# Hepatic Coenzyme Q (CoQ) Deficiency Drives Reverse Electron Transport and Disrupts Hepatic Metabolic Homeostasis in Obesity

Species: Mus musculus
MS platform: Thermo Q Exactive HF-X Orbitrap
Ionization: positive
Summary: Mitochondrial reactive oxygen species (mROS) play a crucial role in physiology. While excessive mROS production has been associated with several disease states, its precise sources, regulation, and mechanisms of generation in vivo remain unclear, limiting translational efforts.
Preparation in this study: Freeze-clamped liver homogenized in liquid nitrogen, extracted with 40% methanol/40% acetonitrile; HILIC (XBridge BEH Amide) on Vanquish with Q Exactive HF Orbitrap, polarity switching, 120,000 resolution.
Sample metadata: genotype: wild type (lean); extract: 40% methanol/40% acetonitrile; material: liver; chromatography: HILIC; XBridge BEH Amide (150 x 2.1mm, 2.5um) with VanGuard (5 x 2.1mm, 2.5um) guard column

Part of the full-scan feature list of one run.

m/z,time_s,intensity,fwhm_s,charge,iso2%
361.060,496,2.4e5,5,-,-
258.111,496,2.3e5,6,-,-
176.067,498,4.4e5,7,-,-
290.135,499,1.2e6,7,1,-
312.117,499,2.3e5,6,-,-
334.186,502,8.8e5,6,1,-
210.089,503,5.5e5,5,-,-
170.093,503,5.5e5,11,1,-
178.993,505,2.9e5,8,-,-
222.080,506,4.1e5,7,-,-
128.954,509,8.0e5,33,-,-
306.155,511,2.8e6,7,1,-
162.076,513,3.8e5,7,-,-
261.145,515,1.0e7,5,1,1
134.045,515,8.8e5,9,1,-
178.009,515,2.4e5,11,-,-
131.962,517,3.9e5,23,-,-
249.986,517,2.4e5,11,1,36
121.967,518,1.5e6,98,-,-
350.181,520,7.7e5,7,1,-
180.979,525,5.2e5,52,-,-
200.023,526,7.4e5,54,1,-
262.982,526,2.5e5,39,-,-
158.013,528,1.1e6,77,1,-
205.082,532,1.1e6,6,1,-
348.071,534,1.1e7,7,1,1
370.053,534,1.1e6,7,1,-
136.062,534,3.8e5,17,-,-
392.035,534,3.1e5,7,-,-
173.021,539,5.2e6,7,1,1
98.985,539,3.2e6,7,-,-
195.003,539,1.3e6,7,-,-
426.048,539,3.7e5,11,1,-
306.130,539,3.7e5,7,1,-
156.077,539,3.7e5,7,-,-
216.985,539,3.4e5,7,-,-
74.097,539,2.5e5,163,-,-
122.082,540,8.3e5,20,1,-
114.092,542,3.2e6,161,-,-
88.076,542,6.4e5,56,-,-
664.117,545,7.4e6,5,1,5
123.056,545,2.2e6,7,1,-
332.562,545,1.7e6,5,1,-
686.099,545,5.6e5,5,1,-
542.069,545,2.4e5,5,-,-
333.141,546,2.9e6,5,-,-
608.090,546,2.0e6,7,1,5
306.076,546,7.3e5,7,1,-
177.033,546,6.0e5,5,1,-
276.119,546,5.9e5,5,-,-
130.050,546,4.5e5,21,1,-
147.077,546,4.0e5,20,1,-
138.055,546,3.3e5,5,-,-
204.087,548,6.4e5,7,-,-
630.072,548,3.5e5,7,1,-
325.044,552,3.9e6,6,1,-
97.029,552,6.9e5,7,-,-
347.025,552,6.8e5,7,1,-
213.016,552,4.3e5,6,-,-
369.008,552,2.3e5,6,-,-
168.123,553,2.4e5,657,-,-
212.043,555,6.3e5,4,-,-
489.115,556,7.8e5,5,-,-
128.954,557,5.1e5,17,-,-
349.055,559,5.3e5,5,1,-
137.046,559,4.8e5,5,-,-
405.010,560,1.2e6,9,1,2
584.089,560,8.2e5,9,1,4
589.045,560,2.8e5,7,1,-
567.063,560,2.4e5,7,1,-
447.068,561,5.9e5,6,-,-
324.059,561,4.0e5,6,-,-
142.948,568,3.5e5,20,-,-
109.029,571,3.5e5,6,-,-
324.059,574,2.4e5,9,1,-
156.077,574,2.3e5,25,1,-
142.027,575,1.5e6,9,1,-
164.009,575,3.9e5,9,-,-
194.058,578,4.6e5,8,1,-
364.066,582,5.1e5,8,1,-
219.006,585,5.4e5,6,1,-
237.016,585,2.5e5,6,-,-
273.037,585,2.5e5,6,-,-
243.027,586,4.6e5,8,1,-
261.037,586,3.1e5,9,-,-
229.088,589,3.4e5,11,2,-
457.169,589,2.4e5,11,1,8
239.002,591,2.8e5,19,-,-
428.037,594,1.4e6,11,1,2
674.074,595,3.4e6,10,1,50
613.160,595,9.0e5,11,1,8
696.056,595,4.5e5,11,1,55
210.089,595,4.4e5,10,1,-
144.982,596,4.2e7,25,1,49
103.956,596,1.0e7,21,1,50
121.967,596,3.0e6,37,1,45
254.072,596,3.8e5,47,1,48
186.009,598,1.5e6,83,1,45
131.962,598,1.0e6,23,1,51
145.979,598,2.9e5,20,-,-
